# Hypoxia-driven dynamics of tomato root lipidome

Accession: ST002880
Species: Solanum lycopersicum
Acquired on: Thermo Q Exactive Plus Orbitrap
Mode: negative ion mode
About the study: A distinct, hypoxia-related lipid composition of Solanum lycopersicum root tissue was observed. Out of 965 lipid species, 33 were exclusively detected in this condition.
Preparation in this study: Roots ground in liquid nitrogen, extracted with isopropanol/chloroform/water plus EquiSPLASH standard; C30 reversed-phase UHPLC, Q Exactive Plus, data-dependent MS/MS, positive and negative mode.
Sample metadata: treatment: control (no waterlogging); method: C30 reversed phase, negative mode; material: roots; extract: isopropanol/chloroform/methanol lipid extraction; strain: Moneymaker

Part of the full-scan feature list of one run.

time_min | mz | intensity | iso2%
31.95 | 183.0655 | 6.9e4 | -
31.98 | 158.8921 | 8.3e4 | -
31.98 | 112.9712 | 6.2e4 | -
32.00 | 139.0058 | 1.1e5 | -
32.00 | 528.4699 | 7.8e4 | -
32.03 | 112.9909 | 7.9e4 | -
32.03 | 313.9715 | 7.2e4 | -
32.06 | 112.9805 | 2.9e5 | -
32.06 | 176.9124 | 1.4e5 | -
32.09 | 112.9976 | 7.3e4 | -
32.09 | 212.8451 | 7.1e4 | -
32.11 | 271.2281 | 7.8e4 | -
32.11 | 208.1419 | 7.1e4 | -
32.11 | 528.8747 | 6.3e4 | -
32.14 | 162.0187 | 1.4e5 | -
32.14 | 223.0457 | 6.2e4 | -
32.17 | 639.5924 | 7.3e4 | -
32.19 | 112.9803 | 3.0e5 | -
32.22 | 368.9617 | 8.0e4 | -
32.30 | 113.0222 | 2.0e5 | -
32.30 | 190.9998 | 6.3e4 | -
32.33 | 527.4667 | 2.0e5 | -
32.35 | 146.0237 | 5.6e4 | -
32.38 | 158.8920 | 8.9e4 | -
32.41 | 112.9977 | 8.0e4 | -
32.46 | 112.9443 | 1.9e5 | -
32.46 | 242.0822 | 9.4e4 | -
32.49 | 113.0233 | 3.7e5 | -
32.49 | 158.8917 | 8.9e4 | -
32.49 | 611.5613 | 8.4e4 | -
32.49 | 658.3361 | 5.9e4 | -
32.54 | 112.9974 | 7.1e4 | -
32.57 | 209.8333 | 7.5e4 | -
32.63 | 112.9804 | 3.0e5 | -
32.63 | 158.8921 | 9.0e4 | -
32.63 | 521.4366 | 5.4e4 | -
32.71 | 227.9816 | 1.7e5 | -
32.73 | 656.3388 | 7.4e4 | -
32.76 | 113.0229 | 3.8e5 | -
32.79 | 201.0763 | 5.9e4 | -
32.81 | 407.1690 | 2.5e5 | -
32.87 | 112.9456 | 3.0e5 | -
32.92 | 113.0241 | 2.1e5 | -
32.98 | 127.0388 | 9.8e4 | -
33.00 | 103.0387 | 2.5e5 | -
33.03 | 239.1287 | 8.3e4 | -
33.03 | 100.9447 | 7.0e4 | -
33.06 | 113.0230 | 3.5e5 | -
33.08 | 112.9803 | 3.0e5 | -
33.08 | 112.9975 | 8.4e4 | -
33.19 | 112.9446 | 2.8e5 | -
33.22 | 159.1017 | 6.9e4 | -
33.25 | 113.0227 | 3.7e5 | -
33.27 | 121.0282 | 3.0e5 | -
33.27 | 112.9804 | 2.8e5 | -
33.33 | 113.0235 | 3.5e5 | -
33.35 | 205.8392 | 2.0e5 | -
33.35 | 555.4983 | 1.4e5 | -
33.49 | 113.0222 | 2.4e5 | -
33.49 | 176.9124 | 1.4e5 | -
33.52 | 119.1065 | 1.5e5 | -
33.63 | 112.9445 | 2.7e5 | -
33.65 | 112.9458 | 3.1e5 | -
33.65 | 112.9807 | 2.9e5 | -
33.71 | 158.8922 | 1.0e5 | -
33.71 | 112.9723 | 6.8e4 | -
33.76 | 116.9195 | 2.2e5 | -
33.79 | 112.9974 | 6.6e4 | -
33.81 | 125.0231 | 6.5e4 | -
33.81 | 485.4200 | 5.3e4 | -
33.90 | 112.9976 | 6.6e4 | -
34.11 | 112.9975 | 9.3e4 | -
34.11 | 212.8451 | 5.8e4 | -
34.17 | 112.9803 | 3.1e5 | -
34.17 | 112.9444 | 2.5e5 | -
34.17 | 499.4356 | 1.3e5 | -
34.17 | 513.4511 | 5.4e4 | -
34.19 | 124.9901 | 1.5e5 | -
34.19 | 158.8921 | 8.9e4 | -
34.27 | 112.9883 | 3.7e5 | -
34.30 | 113.0230 | 3.8e5 | -
34.33 | 112.9799 | 2.7e5 | -
34.44 | 113.0227 | 3.4e5 | -
34.46 | 158.8920 | 9.7e4 | -
34.49 | 113.0240 | 2.6e5 | -
34.52 | 207.8363 | 1.8e5 | -
34.54 | 112.9457 | 3.0e5 | -
34.57 | 112.9803 | 3.2e5 | -
34.57 | 158.8921 | 9.8e4 | -
34.63 | 112.9975 | 7.7e4 | -
34.65 | 158.8921 | 9.1e4 | -
34.65 | 112.9724 | 6.6e4 | -
34.81 | 112.9447 | 3.1e5 | -
34.84 | 156.8938 | 1.7e5 | -
34.84 | 112.9730 | 8.4e4 | -
34.90 | 163.0027 | 5.8e4 | -
35.03 | 112.9805 | 3.7e5 | -
35.03 | 158.8921 | 1.1e5 | -
35.08 | 112.9959 | 7.3e4 | -
35.11 | 112.9457 | 3.1e5 | -
35.11 | 112.9976 | 9.7e4 | -
35.11 | 225.0613 | 6.4e4 | -
35.11 | 112.9921 | 6.3e4 | -
35.14 | 112.9809 | 3.0e5 | -
35.19 | 112.9803 | 3.2e5 | -
35.19 | 215.0094 | 8.4e4 | -
35.19 | 475.1797 | 6.2e4 | -
35.22 | 497.2525 | 7.3e4 | -
35.36 | 158.8921 | 1.1e5 | -
35.44 | 598.1915 | 9.0e4 | -
35.44 | 225.8971 | 5.6e4 | -
35.54 | 112.9807 | 3.3e5 | -
35.54 | 112.9726 | 7.2e4 | -
35.63 | 112.9447 | 3.2e5 | -
35.65 | 112.9869 | 4.4e5 | -
35.73 | 169.0497 | 5.7e4 | -
35.76 | 112.9805 | 3.4e5 | -
35.76 | 294.1796 | 8.0e4 | -
35.81 | 103.0387 | 2.6e5 | -
35.90 | 113.0230 | 4.0e5 | -
35.95 | 112.9802 | 3.0e5 | -
35.98 | 355.0738 | 6.6e4 | -
36.03 | 112.9809 | 2.8e5 | -
36.03 | 112.9442 | 2.5e5 | -
36.03 | 112.9975 | 8.9e4 | -
36.03 | 112.9719 | 7.5e4 | -
36.09 | 113.0232 | 4.0e5 | -
36.09 | 158.8922 | 1.2e5 | -
36.09 | 345.9094 | 7.8e4 | -
36.14 | 112.9957 | 7.5e4 | -
36.22 | 176.9125 | 1.2e5 | -
36.25 | 500.2017 | 1.2e5 | -
36.36 | 112.9972 | 8.4e4 | -
36.38 | 154.0135 | 7.8e4 | -
36.38 | 168.0294 | 6.9e4 | -
36.44 | 113.0228 | 3.8e5 | -
36.46 | 112.9809 | 2.6e5 | -
36.46 | 112.9462 | 2.4e5 | -
36.54 | 112.9727 | 8.3e4 | -
36.54 | 112.9976 | 7.2e4 | -
36.57 | 473.1826 | 1.6e5 | -
36.60 | 413.8967 | 1.6e5 | -
36.63 | 112.9449 | 3.1e5 | -
36.68 | 112.9803 | 3.3e5 | -
36.71 | 113.0230 | 3.8e5 | -
36.73 | 145.0859 | 1.7e5 | -
36.81 | 180.0659 | 5.8e4 | -
36.84 | 138.0185 | 4.7e5 | -
36.87 | 248.9736 | 5.4e4 | -
36.92 | 113.0235 | 3.2e5 | -
36.92 | 112.9727 | 6.7e4 | -
37.00 | 112.9803 | 3.2e5 | -
37.03 | 112.9804 | 3.7e5 | -
37.03 | 112.9457 | 3.2e5 | -
37.06 | 500.4386 | 5.3e4 | -
37.17 | 212.8451 | 5.4e4 | -
37.19 | 112.9811 | 4.5e5 | -
37.25 | 112.9883 | 5.2e5 | -
37.25 | 112.9889 | 4.0e5 | -
37.25 | 112.9903 | 1.4e5 | -
37.25 | 112.9975 | 7.2e4 | -
37.25 | 474.1859 | 6.0e4 | -
37.27 | 113.0228 | 3.8e5 | -
37.30 | 438.2094 | 3.0e5 | -
37.36 | 248.9736 | 5.6e4 | -
37.38 | 112.9459 | 3.0e5 | -
37.41 | 158.8920 | 1.0e5 | -
37.46 | 112.9447 | 3.2e5 | -
37.54 | 112.9973 | 9.3e4 | -
37.63 | 439.2124 | 5.7e4 | -
37.71 | 314.0973 | 1.2e5 | -
37.76 | 113.0222 | 2.2e5 | -
37.76 | 158.8921 | 1.1e5 | -
37.79 | 211.8457 | 5.7e4 | -
37.84 | 384.9355 | 5.2e5 | -
37.84 | 112.9459 | 3.1e5 | -
37.87 | 553.2052 | 1.3e5 | -
37.87 | 248.9738 | 5.9e4 | -
37.90 | 102.9553 | 8.8e4 | -
37.90 | 453.2261 | 8.1e4 | -
37.92 | 556.5013 | 5.9e4 | -
37.95 | 354.2159 | 9.0e4 | -
37.98 | 112.9974 | 8.4e4 | -
38.00 | 103.0386 | 2.5e5 | -
38.00 | 483.2116 | 1.5e5 | -
38.03 | 113.0232 | 3.9e5 | -
38.14 | 112.9446 | 3.1e5 | -
38.19 | 112.9800 | 3.4e5 | -
38.19 | 248.9470 | 5.6e4 | -
38.22 | 113.0241 | 1.8e5 | -
38.27 | 194.0816 | 3.9e5 | -
38.33 | 496.1892 | 8.7e4 | -
38.33 | 112.9734 | 6.1e4 | -
38.36 | 249.9781 | 4.0e5 | -
38.36 | 112.9808 | 3.9e5 | -
38.36 | 112.9455 | 3.3e5 | -
38.36 | 597.1890 | 2.3e5 | -
38.36 | 187.9411 | 1.6e5 | -
38.36 | 229.9370 | 8.1e4 | -
38.36 | 306.9193 | 5.7e4 | -
38.38 | 230.9314 | 5.7e5 | -
38.38 | 238.9321 | 4.6e5 | -
38.38 | 204.9399 | 4.5e5 | -
38.38 | 232.9298 | 4.2e5 | -
38.38 | 201.9403 | 3.2e5 | -
38.38 | 198.9412 | 3.1e5 | -
38.38 | 202.9391 | 3.1e5 | -
38.38 | 235.9309 | 2.9e5 | -
38.38 | 114.9885 | 2.3e5 | -
38.38 | 452.9231 | 2.2e5 | -
38.38 | 158.8921 | 1.8e5 | -
38.38 | 206.9420 | 1.7e5 | -
38.38 | 203.9404 | 1.7e5 | -
38.38 | 200.9395 | 1.5e5 | -
38.38 | 303.9137 | 1.2e5 | -
38.38 | 112.9978 | 8.1e4 | -
38.38 | 172.8889 | 6.0e4 | -
38.38 | 176.8869 | 5.9e4 | -
38.38 | 175.8879 | 5.3e4 | -
38.41 | 264.9346 | 3.8e5 | -
38.41 | 332.9222 | 2.7e5 | -
38.41 | 127.0364 | 1.7e5 | -
38.41 | 196.9464 | 1.6e5 | -
38.41 | 520.9103 | 1.4e5 | -
38.41 | 400.9095 | 1.4e5 | -
38.41 | 157.0107 | 9.2e4 | -
38.41 | 583.1365 | 9.1e4 | -
38.41 | 178.8876 | 8.2e4 | -
38.41 | 130.9564 | 7.9e4 | -
38.41 | 230.9865 | 5.4e4 | -
38.44 | 142.9278 | 5.0e5 | -
38.44 | 125.9276 | 3.5e5 | -
38.44 | 195.9915 | 3.0e5 | -
38.44 | 260.9163 | 2.5e5 | -
38.44 | 116.9672 | 9.1e4 | -
38.44 | 329.9018 | 8.9e4 | -
38.44 | 164.9465 | 7.3e4 | -
38.44 | 295.0065 | 6.1e4 | -
38.46 | 157.9000 | 4.3e5 | -
38.46 | 146.9207 | 3.9e5 | -
38.46 | 176.9125 | 2.8e5 | -
38.46 | 280.8984 | 2.7e5 | -
38.46 | 328.8104 | 2.5e5 | -
38.46 | 261.9143 | 2.2e5 | -
38.46 | 116.8858 | 2.0e5 | -
38.46 | 328.8314 | 1.9e5 | -
38.46 | 116.9314 | 1.9e5 | -
38.46 | 115.9149 | 1.7e5 | -
38.46 | 161.9176 | 1.6e5 | -
38.46 | 226.9625 | 1.6e5 | -
38.46 | 159.9820 | 1.3e5 | -
38.46 | 150.8885 | 1.1e5 | -
38.46 | 115.9405 | 1.0e5 | -
38.46 | 262.9117 | 8.8e4 | -
38.46 | 158.9090 | 8.7e4 | -
38.46 | 229.9055 | 8.4e4 | -
38.46 | 144.9587 | 7.9e4 | -
38.46 | 132.8720 | 5.6e4 | -
38.49 | 118.9314 | 2.1e5 | -
38.49 | 160.9782 | 1.7e5 | -
38.49 | 202.8568 | 1.3e5 | -
38.49 | 214.9089 | 9.8e4 | -
38.49 | 371.8860 | 9.0e4 | -
38.49 | 272.9014 | 8.6e4 | -
38.49 | 351.9073 | 8.5e4 | -
38.49 | 144.9271 | 8.1e4 | -
38.49 | 115.9126 | 7.7e4 | -
38.49 | 158.9230 | 6.0e4 | -
38.49 | 119.0337 | 5.8e4 | -
38.49 | 100.9649 | 5.3e4 | -
38.52 | 417.8760 | 5.0e5 | 11
38.52 | 160.8917 | 4.2e5 | -
38.52 | 159.8929 | 4.2e5 | -
38.52 | 134.9206 | 3.3e5 | -
38.52 | 186.8873 | 3.3e5 | -
38.52 | 189.8883 | 3.1e5 | -
38.52 | 161.8931 | 2.3e5 | -
38.52 | 164.8945 | 2.1e5 | -
38.52 | 115.9601 | 2.0e5 | -
38.52 | 246.8237 | 2.0e5 | -
38.52 | 197.8559 | 1.7e5 | -
38.52 | 243.8240 | 1.5e5 | -
38.52 | 144.9790 | 1.2e5 | -
38.52 | 116.9228 | 1.1e5 | -
38.52 | 243.9060 | 1.1e5 | -
38.52 | 194.8826 | 9.9e4 | -
38.52 | 193.0274 | 9.4e4 | -
38.52 | 248.8258 | 9.1e4 | -
38.52 | 415.8815 | 8.7e4 | -
38.52 | 116.9214 | 8.1e4 | -
38.52 | 159.0392 | 8.0e4 | -
38.52 | 143.8979 | 8.0e4 | -
38.52 | 158.9676 | 7.8e4 | -
38.52 | 260.8438 | 7.4e4 | -
38.52 | 162.9158 | 7.2e4 | -
38.52 | 132.9717 | 6.3e4 | -
38.52 | 100.9287 | 6.0e4 | -
38.52 | 206.8503 | 5.7e4 | -
38.54 | 334.8549 | 5.8e5 | -
38.54 | 162.8925 | 5.6e5 | -
38.54 | 184.8890 | 5.5e5 | -
38.54 | 187.8881 | 5.5e5 | -
38.54 | 333.8561 | 5.5e5 | -
38.54 | 130.9278 | 5.2e5 | -
38.54 | 330.8571 | 5.2e5 | 58
38.54 | 188.8870 | 5.0e5 | -
38.54 | 335.8562 | 4.2e5 | -
38.54 | 156.8938 | 3.7e5 | -
38.54 | 192.8898 | 3.4e5 | -
38.54 | 198.8638 | 3.0e5 | -
38.54 | 235.0848 | 2.4e5 | 37
38.54 | 116.8872 | 1.4e5 | -
38.54 | 240.8250 | 1.3e5 | -
38.54 | 196.8783 | 1.2e5 | -
38.54 | 244.8231 | 1.2e5 | -
38.54 | 146.8974 | 1.1e5 | -
38.54 | 161.8847 | 1.0e5 | -
38.54 | 245.8488 | 8.3e4 | -
38.54 | 158.8851 | 7.9e4 | -
38.54 | 193.8787 | 7.7e4 | -
38.54 | 112.9462 | 7.3e4 | -
38.54 | 260.9054 | 7.0e4 | -
38.54 | 148.8994 | 6.9e4 | -
38.54 | 140.8988 | 6.7e4 | -
38.54 | 307.8809 | 6.7e4 | -
38.54 | 159.8838 | 6.0e4 | -
38.54 | 242.8232 | 5.7e4 | -
38.54 | 155.8860 | 5.6e4 | -
38.57 | 228.8535 | 2.7e5 | -
38.57 | 236.0827 | 2.6e5 | -
38.57 | 144.9283 | 1.4e5 | -
38.57 | 150.9334 | 9.3e4 | -
38.57 | 300.7843 | 9.2e4 | -
38.57 | 115.9250 | 8.1e4 | -
38.57 | 144.8968 | 7.1e4 | -
38.57 | 132.9274 | 6.8e4 | -
38.57 | 191.8831 | 6.2e4 | -
38.57 | 196.8848 | 6.2e4 | -
38.57 | 229.8536 | 5.3e4 | -
38.60 | 115.9596 | 2.0e5 | -
38.60 | 115.9152 | 1.9e5 | -
38.60 | 193.9307 | 1.2e5 | -
38.60 | 299.7765 | 7.5e4 | -
38.60 | 195.9305 | 7.2e4 | -
38.62 | 148.9177 | 3.9e5 | -
38.62 | 148.9380 | 2.2e5 | -
38.62 | 115.8782 | 2.0e5 | -
38.62 | 116.9318 | 1.5e5 | -
38.62 | 144.8650 | 1.2e5 | -
38.62 | 358.8263 | 1.0e5 | -
38.62 | 390.8706 | 8.0e4 | -
38.62 | 102.9364 | 6.2e4 | -
38.62 | 203.9362 | 5.5e4 | -
38.65 | 115.9153 | 2.1e5 | -
38.65 | 362.8756 | 1.6e5 | -
38.65 | 214.8588 | 1.2e5 | -
38.65 | 144.9163 | 1.2e5 | -
38.65 | 144.9174 | 1.0e5 | -
38.65 | 103.9299 | 8.1e4 | -
38.70 | 336.9127 | 6.4e4 | -
38.70 | 194.8777 | 5.6e4 | -
38.73 | 217.8535 | 2.2e5 | -
38.73 | 115.8792 | 1.8e5 | -
38.73 | 199.8826 | 6.2e4 | -
38.73 | 234.8197 | 6.0e4 | -
38.81 | 144.9800 | 8.6e4 | -
38.81 | 116.9690 | 8.1e4 | -
38.84 | 115.8798 | 1.3e5 | -
38.86 | 113.0231 | 1.5e5 | -
38.89 | 115.9159 | 1.6e5 | -
39.02 | 193.9305 | 1.2e5 | -
39.02 | 200.8842 | 5.6e4 | -
39.05 | 134.8936 | 5.6e5 | -
39.08 | 115.8794 | 1.5e5 | -
39.10 | 115.9608 | 1.3e5 | -
39.13 | 204.8820 | 7.4e4 | -
39.16 | 101.9400 | 1.8e5 | -
39.16 | 323.8848 | 7.1e4 | -
39.18 | 203.8832 | 6.9e4 | -
39.23 | 158.8921 | 1.1e5 | -
39.23 | 178.9482 | 6.8e4 | -
39.26 | 130.9278 | 3.9e5 | -
39.34 | 115.9150 | 1.6e5 | -
39.34 | 206.8827 | 1.1e5 | -
39.37 | 148.9177 | 3.7e5 | -
39.37 | 112.9882 | 5.8e4 | -
39.44 | 158.8920 | 7.8e4 | -
39.47 | 115.8789 | 1.6e5 | -
39.47 | 116.8862 | 8.0e4 | -
39.50 | 115.9154 | 1.8e5 | -
39.50 | 144.8655 | 1.0e5 | -
39.52 | 118.9314 | 1.3e5 | -
39.52 | 115.9159 | 1.3e5 | -
39.52 | 112.9978 | 6.3e4 | -
39.54 | 134.9206 | 2.3e5 | -
39.57 | 115.9602 | 1.6e5 | -
39.57 | 144.9790 | 9.0e4 | -
39.57 | 158.8921 | 7.5e4 | -
39.62 | 189.9307 | 1.1e5 | -
39.65 | 115.9151 | 1.8e5 | -
